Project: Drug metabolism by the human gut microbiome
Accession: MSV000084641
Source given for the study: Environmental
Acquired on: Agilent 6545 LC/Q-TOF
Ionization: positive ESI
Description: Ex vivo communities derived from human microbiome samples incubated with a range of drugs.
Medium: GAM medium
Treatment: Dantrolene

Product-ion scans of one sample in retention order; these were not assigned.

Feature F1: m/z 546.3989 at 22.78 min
528.3553 | 252
422.8442 | 89
327.7484 | 106
305.1346 | 248
293.2846 | 278
285.8920 | 130
277.0808 | 261
275.2601 | 148
265.7945 | 79
265.1484 | 187
265.0466 | 156
255.1346 | 95
248.1187 | 97
243.9997 | 68
239.1066 | 173
213.0833 | 151
203.0332 | 122
197.0569 | 299
187.0714 | 203
181.1899 | 181
171.0630 | 242
159.0646 | 1000
159.0413 | 79
123.1156 | 234
117.0525 | 416
113.0999 | 82
111.1181 | 207
109.0999 | 371

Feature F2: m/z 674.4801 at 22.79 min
667.3724 | 175
558.4045 | 317
544.3116 | 214
486.3950 | 236
483.3618 | 996
401.2098 | 324
397.2137 | 477
383.2090 | 696
313.2757 | 322
251.1088 | 553
245.1260 | 352
239.2281 | 512
227.1251 | 792
226.0163 | 267
219.1447 | 189
215.0863 | 389
213.1100 | 984
211.0771 | 277
183.1147 | 196
171.0999 | 439
157.0844 | 1000
151.1443 | 706
143.0855 | 483
139.0770 | 176
125.0944 | 556
123.1128 | 364
117.0659 | 293
111.0788 | 523

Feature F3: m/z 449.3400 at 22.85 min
413.3409 | 134
348.0410 | 227
341.0894 | 281
339.9979 | 278
235.1111 | 803
225.1269 | 324
225.0899 | 1000
224.0830 | 193
223.0800 | 165
213.0933 | 373
211.1069 | 205
211.0724 | 531
209.0594 | 304
199.0767 | 433
197.0912 | 780
195.0774 | 313
187.0757 | 857
181.0970 | 588
174.0639 | 229
171.0786 | 916
161.0584 | 433
159.0773 | 654
147.0446 | 291
141.0707 | 453
133.0254 | 424
129.0654 | 273
105.0679 | 291
102.0524 | 307

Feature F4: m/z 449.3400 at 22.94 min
436.2470 | 165
369.7364 | 114
360.8073 | 196
272.0928 | 260
249.7553 | 168
238.0962 | 842
235.1017 | 442
234.8705 | 142
228.1114 | 185
226.0931 | 572
223.0774 | 406
213.0883 | 500
211.1171 | 371
211.0741 | 618
210.0657 | 451
195.0743 | 322
187.0758 | 930
181.0964 | 612
180.0922 | 360
171.0774 | 718
167.0798 | 207
147.0423 | 849
143.0813 | 104
133.0246 | 720
131.0850 | 227
128.0619 | 1000
115.0505 | 198
105.0295 | 873

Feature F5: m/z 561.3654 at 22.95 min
436.3168 | 125
423.4738 | 76
294.2638 | 154
293.0911 | 191
261.2560 | 483
254.0608 | 303
251.0987 | 354
213.0888 | 503
209.0865 | 339
205.0468 | 97
199.0718 | 206
197.0949 | 306
197.0578 | 170
187.0733 | 753
187.0389 | 675
185.0945 | 608
183.0784 | 318
179.1725 | 174
177.1656 | 273
177.1246 | 366
159.0426 | 1000
143.0438 | 98
131.0819 | 350
131.0490 | 139
125.9621 | 167
119.0512 | 150
109.0669 | 132
100.0738 | 380

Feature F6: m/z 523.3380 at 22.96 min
495.3643 | 503
487.3232 | 126
476.6531 | 300
364.7431 | 160
355.4142 | 123
294.0729 | 316
282.9053 | 182
264.1085 | 380
260.0690 | 257
250.0962 | 73
249.0819 | 225
243.0822 | 205
243.0605 | 293
239.1120 | 264
237.0883 | 267
226.0861 | 504
226.0619 | 304
224.0839 | 290
222.0627 | 436
209.0603 | 119
201.0510 | 1000
195.0756 | 218
193.8598 | 80
165.1681 | 98
143.0856 | 641
133.0236 | 252
105.0320 | 203

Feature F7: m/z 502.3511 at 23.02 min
477.1632 | 50
440.3255 | 138
312.2005 | 409
263.1413 | 120
251.1043 | 95
245.7341 | 43
229.1419 | 356
225.1154 | 248
216.8270 | 141
204.0320 | 65
201.0795 | 236
201.0555 | 105
197.0213 | 52
194.0732 | 372
192.0911 | 47
189.0541 | 1000
185.0563 | 108
181.0986 | 274
176.0483 | 133
175.0383 | 206
173.0569 | 763
173.0218 | 95
167.0765 | 134
109.0982 | 266
103.0525 | 250

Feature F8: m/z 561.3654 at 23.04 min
504.7402 | 301
467.9449 | 279
448.3189 | 333
425.1559 | 149
347.1288 | 168
277.0827 | 291
263.1863 | 164
263.1224 | 266
255.1015 | 340
225.0859 | 1000
214.0549 | 666
213.0887 | 223
211.1077 | 327
209.0905 | 164
198.0610 | 332
197.0894 | 204
197.0604 | 400
187.0340 | 453
181.1003 | 348
167.1035 | 178
167.0854 | 337
161.1316 | 353
157.1044 | 437
141.0659 | 154
139.1110 | 289
137.1286 | 563
124.1188 | 263
109.0997 | 416

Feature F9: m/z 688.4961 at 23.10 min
653.4529 | 190
483.3626 | 337
415.2287 | 70
397.2195 | 384
388.0883 | 56
379.2012 | 56
319.1276 | 40
305.1714 | 68
245.1401 | 85
239.2406 | 125
227.1260 | 1000
211.8916 | 43
199.0735 | 44
197.1285 | 105
187.1437 | 44
171.0994 | 894
156.1120 | 63
153.0918 | 107
137.1276 | 72
129.0901 | 62
125.0937 | 639
109.1036 | 108
107.0814 | 48

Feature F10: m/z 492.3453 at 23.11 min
422.7955 | 411
382.3039 | 466
376.2200 | 223
307.1121 | 202
264.0679 | 574
260.1363 | 256
251.1092 | 340
251.0434 | 193
237.0873 | 1000
235.0859 | 190
233.0989 | 489
223.1114 | 585
223.0726 | 450
218.0678 | 617
213.0499 | 520
209.0904 | 454
207.0775 | 515
205.0997 | 563
199.0335 | 723
197.0599 | 459
195.1163 | 292
195.0823 | 188
191.0852 | 386
169.0637 | 518
165.0683 | 762
159.0455 | 188
121.0600 | 337
109.1000 | 638

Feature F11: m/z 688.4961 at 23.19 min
577.2578 | 65
483.3697 | 246
427.1178 | 43
415.2315 | 56
397.2184 | 238
377.1254 | 47
313.2680 | 44
245.1366 | 58
241.0961 | 45
227.1269 | 670
189.0700 | 59
171.1000 | 1000
167.0856 | 57
153.0961 | 40
130.0831 | 55
125.0947 | 339
121.0979 | 111
117.0677 | 104
109.0989 | 42
107.0856 | 74

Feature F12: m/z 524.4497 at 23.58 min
506.3517 | 187
435.3185 | 213
423.8318 | 59
398.8093 | 46
295.0162 | 76
236.1152 | 61
234.0875 | 112
208.1113 | 139
180.0822 | 78
177.1143 | 175
162.9430 | 48
155.0885 | 135
133.0840 | 1000
111.1146 | 80
107.0673 | 93

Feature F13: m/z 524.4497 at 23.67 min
506.1949 | 272
460.3080 | 146
450.3388 | 96
442.4380 | 214
387.7164 | 77
383.3170 | 230
381.9634 | 81
341.3013 | 298
283.0580 | 269
247.1078 | 247
237.0883 | 64
235.1158 | 101
219.7607 | 60
201.0545 | 545
197.0700 | 492
191.0703 | 112
177.1080 | 489
146.0635 | 272
133.0826 | 1000
131.0450 | 109
113.1309 | 772

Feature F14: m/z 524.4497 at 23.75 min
506.2962 | 428
425.4663 | 99
332.9461 | 62
284.2065 | 77
259.1119 | 76
258.1763 | 161
258.1427 | 56
250.2496 | 289
236.1144 | 122
230.0658 | 202
213.0536 | 93
211.0724 | 280
208.0755 | 178
139.9691 | 62
133.0862 | 1000
121.0676 | 138

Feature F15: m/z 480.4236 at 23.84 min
473.9669 | 88
313.3003 | 253
311.2850 | 407
290.2910 | 163
283.0778 | 695
274.3209 | 186
260.1518 | 507
256.1107 | 131
256.0457 | 467
241.0310 | 311
237.0482 | 649
224.0786 | 407
223.0623 | 688
212.0815 | 779
211.1124 | 469
211.0570 | 496
207.0782 | 289
197.0603 | 739
191.0078 | 185
182.0947 | 525
177.1135 | 992
171.0436 | 162
159.0843 | 224
151.0929 | 1000
133.0814 | 558
121.1022 | 474
112.0968 | 147
104.9602 | 102

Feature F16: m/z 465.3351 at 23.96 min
249.1182 | 225
243.0931 | 319
241.0795 | 182
237.0829 | 193
225.0910 | 769
223.1096 | 527
223.0759 | 442
215.0865 | 429
213.1239 | 374
213.0883 | 217
211.0788 | 437
208.0877 | 496
201.0800 | 374
199.0714 | 357
195.0780 | 1000
194.0692 | 801
181.0777 | 478
178.0756 | 855
175.0751 | 344
173.0557 | 183
159.0454 | 427
155.0868 | 305
147.0435 | 254
129.0862 | 359
121.0984 | 229
111.1182 | 257
109.0632 | 320
105.0291 | 734

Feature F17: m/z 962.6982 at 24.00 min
962.6922 | 172
927.8116 | 96
846.3121 | 105
498.4478 | 48
494.3307 | 138
408.0254 | 88
393.2732 | 41
383.7059 | 59
362.2294 | 168
343.8892 | 58
341.3070 | 290
311.2961 | 310
283.2659 | 248
263.1412 | 182
258.1762 | 57
252.0698 | 182
240.0085 | 64
219.1176 | 112
189.1656 | 217
187.1382 | 157
175.0937 | 199
135.1004 | 422
133.0845 | 475
131.0664 | 1000
128.8364 | 159
117.0896 | 667

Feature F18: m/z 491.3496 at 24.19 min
350.3319 | 190
301.1628 | 239
289.1556 | 145
267.0995 | 715
263.1010 | 228
262.0963 | 525
248.0722 | 296
247.1080 | 356
237.0885 | 1000
236.1097 | 165
235.1090 | 711
233.0843 | 138
225.0921 | 440
223.0744 | 402
221.0925 | 284
220.0843 | 272
213.0878 | 249
211.0782 | 498
208.0858 | 179
199.0723 | 143
195.1125 | 446
195.0815 | 340
194.0655 | 173
187.0719 | 540
183.0785 | 191
145.0672 | 195
115.0568 | 140
105.0314 | 389

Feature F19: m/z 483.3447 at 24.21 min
423.3134 | 81
335.3367 | 75
313.2577 | 42
239.1013 | 80
219.1640 | 50
208.0863 | 119
202.0584 | 130
201.1161 | 42
201.0527 | 978
199.0695 | 112
189.0560 | 40
187.0295 | 89
181.0597 | 72
173.0579 | 681
171.0439 | 323
157.0601 | 73
155.0480 | 108
153.0662 | 63
149.0227 | 1000
145.0630 | 133
121.1021 | 70
117.0670 | 82
111.1182 | 84
111.0816 | 119
109.1025 | 87
105.0354 | 91

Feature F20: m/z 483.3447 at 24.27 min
267.1298 | 123
253.1205 | 63
225.1059 | 52
216.0190 | 45
213.0887 | 71
211.0775 | 41
201.0537 | 1000
199.0801 | 43
199.0304 | 99
198.0623 | 44
188.0434 | 109
187.0721 | 47
171.0422 | 204
169.0655 | 73
157.0579 | 101
149.0225 | 735
143.0484 | 72
141.0673 | 47
123.1164 | 72
111.0798 | 131
109.1002 | 299
105.0341 | 141

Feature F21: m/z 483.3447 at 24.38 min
423.3259 | 91
355.7568 | 49
335.3308 | 77
260.1176 | 140
227.1035 | 122
213.0867 | 129
209.0916 | 138
208.0856 | 79
201.0522 | 499
199.2343 | 49
199.1113 | 271
199.0390 | 123
187.0760 | 157
187.0383 | 179
173.0608 | 245
171.0799 | 161
171.0417 | 344
157.0600 | 61
149.0223 | 1000
143.0494 | 217
133.0278 | 250
131.0809 | 90
123.1134 | 119
117.0668 | 52
111.0779 | 44
109.0992 | 139
105.0297 | 229

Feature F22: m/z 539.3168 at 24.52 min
282.0251 | 96
279.1350 | 80
269.0615 | 113
265.1241 | 153
258.0682 | 124
252.1071 | 154
251.1069 | 1000
239.1037 | 135
238.0972 | 109
237.0878 | 174
226.0989 | 87
225.0919 | 501
223.1087 | 149
223.0688 | 107
213.0539 | 131
211.0743 | 77
209.0963 | 87
208.0864 | 164
194.0731 | 76
192.0919 | 81
188.0761 | 102
187.0755 | 163
171.0808 | 80
157.0631 | 82
147.0417 | 171
121.0973 | 80
116.0607 | 75
111.1163 | 134

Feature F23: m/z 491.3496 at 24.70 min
489.0684 | 147
455.3209 | 117
388.1960 | 120
267.1290 | 180
267.0969 | 385
263.1074 | 304
253.1178 | 193
251.1075 | 228
249.1183 | 245
249.0905 | 155
245.0932 | 251
237.0962 | 490
235.1156 | 231
234.0994 | 668
233.0888 | 171
232.0852 | 214
224.0838 | 164
223.0702 | 533
221.0955 | 671
217.1552 | 262
213.0888 | 528
212.0864 | 455
211.0768 | 446
209.1053 | 321
196.0842 | 389
195.0813 | 200
187.0763 | 1000
133.0993 | 336

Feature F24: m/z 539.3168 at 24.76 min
306.1378 | 109
291.1331 | 76
265.1197 | 108
261.1229 | 72
257.2236 | 70
251.1050 | 1000
239.1019 | 68
238.0962 | 77
237.0877 | 192
235.0730 | 82
233.0941 | 113
225.0898 | 524
223.0741 | 128
222.0992 | 83
219.0397 | 67
213.0735 | 106
213.0571 | 84
211.1069 | 68
211.0693 | 130
199.0741 | 77
197.0959 | 117
195.0788 | 122
194.0735 | 94
193.0989 | 152
187.0744 | 205
185.0600 | 70
133.0818 | 123
119.0832 | 157

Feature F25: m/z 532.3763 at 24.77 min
529.3234 | 62
529.1476 | 55
447.3257 | 1000
432.2889 | 60
419.3265 | 142
300.6958 | 50
266.1178 | 57
265.1242 | 166
264.1129 | 329
251.1055 | 438
251.0703 | 185
249.1070 | 79
244.9788 | 111
237.0897 | 330
233.0986 | 274
225.0950 | 89
224.0793 | 226
223.1068 | 352
223.0763 | 621
209.0965 | 282
187.0774 | 174
185.0592 | 344
183.0779 | 172
181.0589 | 150
133.0255 | 108
104.9966 | 152

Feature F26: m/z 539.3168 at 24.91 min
291.1344 | 157
269.0637 | 206
266.2437 | 204
265.1190 | 1000
260.1078 | 174
251.1032 | 427
247.1041 | 238
238.0964 | 329
235.1110 | 247
234.1004 | 153
234.0663 | 153
233.0961 | 195
225.0909 | 783
224.1217 | 149
223.1138 | 164
211.0703 | 207
209.0903 | 323
208.0905 | 218
200.0803 | 251
195.0764 | 181
187.0748 | 392
184.0537 | 193
173.0950 | 164
157.0576 | 178
127.0193 | 209
115.0580 | 156
109.0977 | 561
105.0323 | 149

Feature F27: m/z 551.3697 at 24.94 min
473.3386 | 435
419.0971 | 125
383.1409 | 274
375.1498 | 61
296.2497 | 231
292.1313 | 137
277.1224 | 204
264.0674 | 92
261.0864 | 212
253.1523 | 58
251.0655 | 107
251.0443 | 249
235.1108 | 184
227.0993 | 78
227.0732 | 76
225.0885 | 303
219.1331 | 53
215.0682 | 1000
207.1115 | 123
199.0723 | 147
197.0528 | 385
187.0772 | 744
186.0698 | 170
173.0556 | 54
171.0707 | 116
159.0762 | 92
137.0622 | 52
101.1121 | 104
